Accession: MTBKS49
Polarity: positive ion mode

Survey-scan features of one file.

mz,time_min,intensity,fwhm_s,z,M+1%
589.241,15.22,4.2e2,8,1,43
968.589,15.22,2.9e2,6,1,60
627.458,15.23,3.3e2,18,1,51
973.546,15.24,8.8e2,9,1,57
702.466,15.24,1.9e2,10,1,57
778.505,15.25,1.1e3,7,1,49
609.447,15.25,7.2e2,10,1,45
792.514,15.25,4.0e2,8,1,53
861.533,15.25,3.6e2,4,-,-
515.347,15.25,1.8e2,5,-,-
581.413,15.26,2.9e3,7,1,43
599.426,15.26,1.3e3,14,1,46
761.479,15.26,1.0e3,7,1,48
806.537,15.26,5.2e2,6,1,51
757.411,15.26,3.2e2,8,1,56
804.482,15.26,2.1e2,8,-,-
409.195,15.26,1.8e2,7,2,57
677.361,15.26,1.7e2,8,-,-
783.460,15.26,3.9e3,7,1,49
743.469,15.26,3.9e2,7,1,53
625.262,15.26,2.4e2,7,1,51
752.436,15.26,1.9e2,5,-,-
645.402,15.26,1.6e2,6,1,51
593.264,15.27,7.3e3,8,-,-
594.274,15.27,3.7e3,8,1,28
796.515,15.27,2.1e3,7,1,48
799.441,15.27,9.2e2,7,1,53
817.446,15.27,6.8e2,6,1,53
501.352,15.27,5.1e2,7,1,37
717.392,15.27,2.4e2,8,-,-
791.417,15.27,2.3e2,5,-,-
862.541,15.27,2.2e2,5,1,66
810.518,15.27,2.1e2,5,-,-
519.377,15.27,1.9e2,4,-,-
801.469,15.28,2.3e3,7,1,49
555.365,15.28,1.7e2,14,1,45
592.264,15.29,1.2e3,8,-,-
770.462,15.29,2.3e2,4,1,64
596.278,15.30,2.1e2,9,-,-
780.513,15.33,2.3e2,16,1,44
